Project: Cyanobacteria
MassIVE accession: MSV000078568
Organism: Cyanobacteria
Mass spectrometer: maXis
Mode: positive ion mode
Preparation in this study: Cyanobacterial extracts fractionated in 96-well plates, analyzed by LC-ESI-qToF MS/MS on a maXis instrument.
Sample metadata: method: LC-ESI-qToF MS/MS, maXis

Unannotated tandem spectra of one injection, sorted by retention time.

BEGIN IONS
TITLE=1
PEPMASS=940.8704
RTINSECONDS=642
158.962 10
226.950 32
242.926 6
252.957 6
265.964 6
291.195 6
326.972 6
329.178 5
353.894 5
362.920 11
371.185 5
378.905 5
406.332 5
425.099 5
430.913 13
434.299 7
437.186 5
438.497 10
443.308 5
462.764 6
466.548 6
468.781 6
478.279 6
496.584 6
522.597 100
523.599 37
524.602 15
537.818 6
571.255 6
591.253 5
634.884 9
776.863 5
808.923 6
811.716 5
831.029 5
938.645 5
END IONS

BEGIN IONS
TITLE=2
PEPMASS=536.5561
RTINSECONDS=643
98.096 53
128.953 64
184.885 53
223.129 51
226.950 60
230.931 60
255.061 53
256.261 51
265.956 56
270.327 64
281.066 64
284.291 59
284.812 74
285.300 66
294.937 94
296.326 59
305.165 74
318.789 67
336.929 100
338.176 64
353.345 60
363.793 56
370.235 57
402.806 74
425.063 53
447.779 63
463.295 59
467.241 64
492.542 60
493.516 76
508.546 64
520.505 56
533.338 67
534.329 67
534.386 61
534.551 57
END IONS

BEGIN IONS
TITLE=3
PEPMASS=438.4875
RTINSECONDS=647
156.991 26
179.108 38
184.884 48
186.890 26
215.253 22
216.922 31
226.945 28
235.152 25
242.279 19
243.287 33
252.882 27
253.875 18
275.304 27
281.995 26
285.811 25
288.925 22
296.214 25
301.222 25
302.858 31
304.127 23
322.862 24
358.143 21
369.267 22
371.162 100
372.158 26
436.328 18
END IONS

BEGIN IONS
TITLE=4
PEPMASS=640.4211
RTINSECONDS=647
129.988 34
136.115 37
177.063 32
188.984 38
200.951 35
227.947 33
238.918 29
241.045 35
261.902 35
266.958 32
283.268 100
311.291 54
312.307 44
346.792 29
352.923 34
371.163 30
403.019 29
441.299 32
463.858 29
502.337 29
505.840 30
507.128 50
524.833 36
526.818 32
530.520 52
530.552 31
544.404 33
569.574 30
570.305 30
575.116 34
581.246 32
607.377 30
638.445 39
END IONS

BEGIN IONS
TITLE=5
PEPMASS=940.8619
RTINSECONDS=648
158.963 9
160.971 9
181.159 10
216.938 8
226.950 93
228.961 10
258.922 9
261.024 10
263.163 9
320.866 9
363.663 8
404.963 10
430.922 27
435.355 9
438.504 18
465.225 9
498.901 24
502.872 10
520.597 10
522.596 100
523.599 48
524.598 31
579.769 8
634.875 13
639.366 9
666.815 9
667.236 8
702.901 9
732.550 10
771.345 11
831.216 9
835.732 9
844.593 8
873.755 10
874.690 9
894.794 8
END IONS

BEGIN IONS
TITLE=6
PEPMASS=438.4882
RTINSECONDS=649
135.000 42
144.931 50
184.094 32
185.886 34
187.229 42
211.926 35
214.255 43
238.915 34
242.283 68
243.290 34
271.156 35
322.004 31
322.876 30
329.667 33
346.799 35
347.177 36
368.870 39
371.162 100
371.278 43
393.483 34
394.988 43
436.184 35
436.714 35
END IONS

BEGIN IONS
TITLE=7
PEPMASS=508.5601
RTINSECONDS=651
143.158 35
158.967 38
170.982 34
226.949 59
232.977 40
234.901 47
238.917 42
256.265 100
256.306 39
270.312 58
284.290 45
284.329 33
285.303 34
299.315 34
306.891 46
308.887 36
326.347 41
335.244 32
371.160 70
371.213 38
437.237 72
441.295 75
442.300 38
443.312 54
452.796 38
470.340 35
472.249 32
488.489 34
491.705 34
505.387 62
506.395 35
506.444 44
506.560 92
END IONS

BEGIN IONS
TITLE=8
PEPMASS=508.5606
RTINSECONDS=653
102.089 31
140.006 23
215.049 26
232.122 28
242.276 33
256.262 100
256.299 24
257.267 30
284.303 62
285.330 44
306.896 25
312.335 31
326.329 25
362.745 25
363.230 25
366.904 26
371.168 26
396.409 27
397.170 31
400.796 23
401.793 23
406.795 26
422.744 25
430.939 26
437.226 26
441.154 34
441.298 36
441.376 27
499.348 31
505.338 55
505.373 55
505.831 25
506.554 41
END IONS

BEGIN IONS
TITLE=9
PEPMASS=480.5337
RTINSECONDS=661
127.152 33
131.938 34
158.973 49
162.944 33
167.035 42
175.942 38
223.204 42
226.957 52
228.233 39
228.263 76
242.279 41
242.937 35
243.943 71
256.297 45
270.323 28
356.413 54
371.106 40
411.123 43
437.093 42
437.938 41
441.305 100
441.360 35
442.298 48
443.093 36
447.073 39
461.466 38
474.477 38
477.355 34
477.490 35
478.276 53
478.495 34
478.778 41
END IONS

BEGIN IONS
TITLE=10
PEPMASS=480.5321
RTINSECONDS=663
141.167 37
149.028 42
171.003 42
182.131 46
209.053 40
228.266 42
229.268 47
242.288 78
254.287 57
256.303 41
260.792 42
267.299 40
283.170 42
284.330 54
285.297 47
289.173 38
318.784 42
385.228 37
413.272 51
441.300 100
442.298 33
475.504 45
478.834 57
END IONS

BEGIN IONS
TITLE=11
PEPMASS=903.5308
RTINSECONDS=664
120.991 10
158.964 14
226.952 82
228.949 10
362.925 29
430.908 25
459.219 13
481.540 10
492.256 14
508.590 11
513.318 10
515.242 33
516.250 20
534.850 12
547.268 26
548.270 12
549.260 14
566.873 12
575.264 66
576.266 28
577.270 12
579.231 9
593.267 12
634.873 17
635.876 11
660.294 11
661.299 100
662.302 62
663.306 22
765.466 9
825.530 10
871.541 18
873.563 12
885.723 10
886.558 11
887.554 11
END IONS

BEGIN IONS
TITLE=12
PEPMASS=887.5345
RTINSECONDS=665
201.129 41
211.262 32
216.914 44
226.800 33
226.952 68
269.957 31
366.796 51
379.184 35
386.869 41
420.891 39
431.921 48
436.820 31
437.187 37
447.908 38
453.774 32
455.315 58
456.347 32
480.580 38
480.846 35
522.592 100
524.603 33
533.255 66
547.272 63
554.909 36
583.867 48
634.878 31
725.288 35
738.826 35
750.769 35
755.773 31
756.714 32
827.537 44
828.509 36
854.800 34
883.651 31
884.426 33
END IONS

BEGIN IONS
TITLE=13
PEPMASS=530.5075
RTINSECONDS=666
103.961 48
108.080 36
158.963 80
189.159 27
226.950 100
227.954 25
257.080 32
270.310 30
271.168 31
277.149 38
305.158 32
318.825 30
350.306 27
352.825 25
362.934 31
430.918 27
444.764 32
451.787 28
464.110 33
490.448 30
504.890 27
528.549 68
528.618 28
528.811 32
END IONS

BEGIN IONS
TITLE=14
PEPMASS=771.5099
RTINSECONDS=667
90.974 8
125.940 9
158.964 38
178.023 9
214.156 11
216.925 10
217.255 8
226.952 100
259.136 8
270.982 7
275.119 9
310.999 7
362.926 22
364.882 7
430.916 38
431.928 9
437.157 7
469.912 9
470.814 8
498.906 41
499.908 8
523.588 10
566.889 21
567.874 14
587.379 8
600.485 8
601.280 8
634.877 38
702.865 14
705.498 9
706.632 11
708.202 8
713.652 8
714.721 10
769.151 8
769.501 9
END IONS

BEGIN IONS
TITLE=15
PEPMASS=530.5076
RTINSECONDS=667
157.061 16
158.965 42
173.157 19
185.888 15
198.950 15
226.953 100
254.137 20
351.798 15
352.818 16
371.170 20
376.724 17
430.912 26
439.199 15
445.806 25
449.794 18
476.858 17
527.270 16
528.289 20
528.439 14
END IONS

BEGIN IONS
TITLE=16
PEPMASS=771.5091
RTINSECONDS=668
151.153 13
158.961 24
200.953 12
212.090 11
226.951 100
227.951 14
229.273 14
283.242 9
294.938 9
325.070 9
362.922 22
371.150 9
426.252 12
430.910 44
431.916 11
440.416 10
455.313 9
468.802 11
494.567 13
497.177 12
498.898 75
504.155 10
527.281 10
534.554 9
554.763 9
566.887 35
567.032 9
567.885 14
608.895 11
634.872 20
665.373 9
687.057 12
701.404 12
702.870 19
707.632 9
768.441 10
END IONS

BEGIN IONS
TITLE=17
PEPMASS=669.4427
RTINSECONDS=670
158.964 55
184.884 39
221.974 34
226.950 100
283.263 36
285.858 49
294.940 32
311.292 30
330.245 43
335.940 34
362.925 50
393.214 32
421.018 35
430.917 80
441.300 42
498.902 30
523.611 39
530.524 37
593.357 36
600.973 33
602.374 33
606.391 35
613.577 36
630.958 34
640.445 32
665.559 34
666.474 65
666.958 70
667.001 72
667.401 72
667.480 36
667.706 34
END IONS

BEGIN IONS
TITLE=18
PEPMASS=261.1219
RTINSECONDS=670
91.056 72
162.091 100
178.988 82
183.112 72
215.893 80
216.988 74
244.857 70
259.078 70
259.197 70
259.296 76
END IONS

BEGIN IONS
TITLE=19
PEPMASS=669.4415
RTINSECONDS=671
158.965 32
226.951 100
261.893 30
283.260 47
284.854 36
285.929 35
311.292 63
321.162 30
362.929 33
430.922 83
461.093 34
463.845 34
531.851 33
537.909 45
596.134 36
600.360 34
609.464 36
614.141 33
620.882 32
647.454 40
658.516 34
659.481 30
660.003 38
664.823 45
666.563 35
666.635 36
666.706 41
666.993 63
667.405 64
667.451 42
667.496 90
END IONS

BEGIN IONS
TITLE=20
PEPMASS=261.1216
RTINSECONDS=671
55.936 63
184.156 58
258.141 68
259.111 100
END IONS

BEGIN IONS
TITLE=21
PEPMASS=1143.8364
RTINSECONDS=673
158.970 9
173.039 7
194.929 5
226.952 6
233.129 5
265.970 6
277.209 8
354.862 5
362.929 10
404.902 6
430.914 10
515.803 5
535.077 6
555.802 6
567.765 5
580.872 5
583.437 100
583.877 5
584.434 27
584.513 6
585.346 6
585.428 12
587.486 6
592.819 5
619.226 6
624.450 11
677.391 6
779.319 5
843.468 7
861.292 6
864.817 6
866.808 8
962.696 6
981.080 6
1077.816 6
1092.015 6
END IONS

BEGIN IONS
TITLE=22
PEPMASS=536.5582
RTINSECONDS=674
210.110 38
217.076 42
226.974 43
247.111 31
256.265 42
266.971 38
268.961 34
270.314 40
272.314 32
284.295 92
285.286 37
318.796 37
323.140 31
336.926 34
346.236 38
351.835 38
352.807 36
357.160 37
375.119 43
384.407 36
451.992 47
453.784 41
464.531 37
470.145 41
473.907 37
482.516 47
488.823 50
493.541 64
494.530 72
495.523 98
495.577 42
533.324 100
533.816 51
534.327 32
534.596 71
534.833 57
END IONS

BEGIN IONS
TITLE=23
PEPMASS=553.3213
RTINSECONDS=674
155.104 7
201.166 6
226.952 7
228.238 6
245.025 5
251.100 5
254.293 7
282.320 5
283.324 6
284.299 5
291.121 5
298.341 6
340.292 5
352.889 5
360.296 5
385.153 6
395.763 5
420.896 6
439.150 7
441.214 16
456.216 5
497.202 6
497.280 100
498.283 26
508.541 31
509.538 14
522.250 7
538.300 6
540.297 5
550.349 5
550.545 8
550.627 18
551.027 6
551.358 10
551.483 7
551.629 30
END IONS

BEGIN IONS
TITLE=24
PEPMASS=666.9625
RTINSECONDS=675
121.098 22
136.111 31
158.961 16
180.089 18
226.952 87
235.127 17
265.970 21
283.258 23
296.330 18
311.290 42
352.844 21
362.924 100
376.195 21
412.402 22
430.918 45
498.897 30
498.936 21
510.573 27
528.857 20
532.865 19
537.432 18
550.742 17
566.921 19
598.526 17
600.963 21
618.765 21
621.129 23
640.962 28
652.440 20
655.031 20
661.444 18
663.405 17
663.456 29
664.298 16
664.360 18
664.929 25
END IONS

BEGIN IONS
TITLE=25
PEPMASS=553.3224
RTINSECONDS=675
90.984 5
93.072 6
162.910 4
197.988 5
206.141 6
226.944 5
255.289 6
270.978 5
282.320 4
299.355 4
355.187 4
401.225 5
427.721 5
441.216 12
441.257 7
455.293 8
455.327 4
456.334 4
457.317 5
459.239 5
493.528 4
497.281 100
498.282 43
499.286 9
508.544 16
509.547 11
538.305 7
549.480 6
550.082 4
550.124 5
550.572 6
550.627 10
551.047 5
551.352 18
551.627 11
551.815 9
END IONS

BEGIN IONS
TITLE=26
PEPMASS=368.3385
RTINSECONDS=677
103.955 8
136.975 8
165.999 8
184.884 8
219.095 11
231.055 10
244.107 9
276.302 8
280.299 14
282.314 100
283.324 6
298.306 9
300.955 7
301.145 8
305.179 8
309.337 11
326.339 54
327.352 7
328.349 10
366.134 16
366.183 11
END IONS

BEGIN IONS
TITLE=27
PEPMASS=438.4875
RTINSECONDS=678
142.898 29
151.146 29
174.025 32
184.888 29
214.252 25
215.255 36
242.286 53
267.142 28
284.292 27
284.319 25
301.190 31
304.988 29
321.867 40
332.814 24
369.087 28
371.158 100
372.206 24
374.182 30
435.710 36
END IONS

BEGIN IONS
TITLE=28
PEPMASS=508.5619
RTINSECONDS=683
128.953 55
158.969 60
170.088 50
226.957 100
240.273 49
242.273 56
243.284 56
254.277 56
256.258 50
256.296 53
257.307 63
265.256 71
270.314 97
271.313 45
284.294 86
286.299 45
294.934 51
299.304 47
304.974 55
306.889 55
371.157 94
394.256 51
413.955 58
436.696 78
437.241 46
438.245 47
439.144 64
441.289 62
442.295 53
443.154 51
448.896 58
477.284 51
489.003 50
505.315 68
505.584 53
506.570 92
END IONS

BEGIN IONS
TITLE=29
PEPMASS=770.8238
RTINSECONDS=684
115.996 7
158.965 35
199.094 8
226.950 100
227.957 11
228.963 10
234.088 8
235.131 10
288.983 9
294.936 13
299.167 9
333.105 10
360.864 8
362.863 13
362.925 31
407.153 8
430.914 28
465.218 7
466.240 8
467.784 8
496.808 8
498.902 37
524.815 12
566.804 8
566.888 35
567.885 15
625.777 9
630.585 13
634.879 17
635.881 9
636.894 12
667.818 8
701.406 10
768.424 11
768.739 8
768.838 8
END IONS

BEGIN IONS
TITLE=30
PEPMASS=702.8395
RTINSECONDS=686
90.980 8
102.905 10
158.965 29
197.880 6
198.957 11
226.952 100
227.953 8
293.276 8
294.880 9
294.946 9
320.865 6
338.061 9
362.875 9
362.930 25
420.881 6
430.866 6
430.914 55
431.916 17
438.197 9
465.223 8
494.558 7
495.270 10
498.903 23
499.914 7
551.313 6
566.898 10
607.389 6
634.870 9
664.932 7
667.994 6
669.466 7
670.975 9
698.971 11
699.477 12
699.772 6
700.419 6
END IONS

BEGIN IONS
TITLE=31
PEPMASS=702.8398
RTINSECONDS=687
109.146 5
137.026 5
158.964 39
226.952 100
227.949 6
266.964 8
294.937 9
345.173 5
361.956 9
362.926 26
368.797 6
370.825 5
430.912 53
431.910 5
432.920 6
441.848 5
453.326 5
469.921 6
490.809 5
498.892 15
498.938 7
500.896 6
566.884 9
567.887 6
598.925 7
634.871 8
637.318 8
639.088 6
654.944 6
687.508 6
698.991 24
699.406 9
699.488 10
699.973 10
700.074 6
700.738 6
END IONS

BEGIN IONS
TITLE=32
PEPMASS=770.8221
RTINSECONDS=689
158.963 32
158.989 12
160.973 10
200.949 8
226.953 100
227.955 17
228.950 9
265.961 8
294.937 17
362.932 9
363.910 9
376.867 9
386.866 8
427.192 10
427.846 9
429.940 9
430.919 42
431.915 11
486.907 8
494.568 12
498.904 21
498.918 31
499.904 8
500.899 11
527.444 8
566.784 12
566.892 25
567.882 10
634.880 20
635.888 9
702.401 9
702.875 23
704.875 8
767.528 11
768.556 10
768.600 11
END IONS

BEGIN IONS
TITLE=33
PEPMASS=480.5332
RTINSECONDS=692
191.245 65
226.946 75
242.286 70
242.914 65
243.946 82
256.295 56
268.296 81
270.313 60
277.173 63
291.149 70
292.162 70
292.982 82
384.427 65
419.253 61
426.480 79
430.766 68
431.307 72
436.452 77
439.329 77
441.295 100
442.315 91
446.282 68
460.456 74
462.498 70
462.988 68
464.514 67
478.242 67
478.294 65
478.363 77
END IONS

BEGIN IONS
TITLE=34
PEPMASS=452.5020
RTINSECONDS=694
90.975 73
137.064 62
178.992 73
187.038 48
188.992 49
200.247 69
246.993 49
252.876 51
261.031 46
262.032 43
319.143 56
320.267 44
322.873 51
371.157 100
381.258 65
385.136 40
385.180 36
386.186 89
END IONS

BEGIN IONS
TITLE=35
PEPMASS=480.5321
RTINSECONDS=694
106.951 58
127.147 69
209.036 61
228.278 66
242.274 60
242.295 58
243.946 67
251.836 78
256.277 52
274.892 67
274.918 55
275.169 70
301.209 57
371.155 58
407.201 57
441.292 100
442.305 63
443.294 61
477.484 69
478.312 57
478.773 61
END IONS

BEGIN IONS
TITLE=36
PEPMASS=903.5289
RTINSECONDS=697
162.183 10
227.063 100
321.032 10
363.099 24
428.478 10
431.124 19
460.443 22
475.113 9
492.497 10
495.813 10
499.138 19
505.472 19
515.491 13
519.490 14
520.505 43
521.496 20
547.534 17
548.535 20
567.163 16
575.542 24
576.536 10
577.562 12
593.563 15
594.556 10
595.567 12
606.577 26
607.578 21
635.178 23
635.587 11
661.636 12
662.622 23
703.201 28
703.684 10
704.707 10
771.219 35
883.999 10
END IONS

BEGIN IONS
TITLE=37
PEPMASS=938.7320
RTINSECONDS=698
164.051 12
227.061 100
243.060 8
266.095 9
363.101 18
431.130 36
473.149 8
477.481 16
483.450 8
493.366 8
494.801 14
495.832 10
522.845 13
525.329 8
530.126 9
549.489 10
558.492 16
567.168 9
583.137 9
586.538 10
626.607 8
627.564 9
635.191 13
645.585 12
665.252 10
670.046 9
693.697 9
771.225 33
815.946 9
832.032 8
839.225 14
866.947 15
879.194 9
882.954 12
925.959 9
936.118 9
END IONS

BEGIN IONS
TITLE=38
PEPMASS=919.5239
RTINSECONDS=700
227.063 100
431.132 22
448.441 32
477.495 70
478.496 50
491.478 47
504.481 35
506.509 59
507.510 46
516.512 22
518.473 50
519.485 51
519.521 36
535.494 46
535.534 55
536.502 24
546.520 24
548.525 30
563.539 68
564.543 26
565.552 23
578.568 56
579.565 35
589.572 29
591.549 33
604.558 48
608.551 27
608.795 23
610.568 30
621.553 26
622.578 37
651.602 32
842.928 25
886.989 30
901.974 24
918.015 35
END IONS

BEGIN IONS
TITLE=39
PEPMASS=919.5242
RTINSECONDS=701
227.060 99
266.088 29
363.103 33
476.481 49
477.493 95
478.500 38
491.478 39
492.490 32
503.488 48
506.512 96
507.518 90
519.478 37
519.520 64
520.523 37
533.503 40
534.518 31
535.517 61
536.498 52
549.510 52
563.537 95
564.543 51
565.547 31
578.567 61
591.545 31
592.542 29
604.562 42
605.558 38
610.572 28
621.594 31
622.576 57
623.581 30
634.591 34
651.596 56
843.943 29
901.987 29
918.016 100
END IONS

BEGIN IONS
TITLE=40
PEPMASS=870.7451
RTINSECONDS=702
107.005 10
129.985 10
159.038 9
165.072 10
195.189 9
227.062 100
244.039 10
271.109 9
305.323 8
321.013 9
329.406 8
363.105 26
364.119 8
367.077 9
416.874 9
431.118 27
433.129 8
437.403 8
494.802 13
496.812 9
499.147 15
538.167 9
567.164 22
568.177 9
592.548 9
623.092 8
624.907 11
665.389 8
669.833 11
703.179 11
703.222 13
735.206 9
771.219 9
803.916 10
810.279 10
869.174 10
END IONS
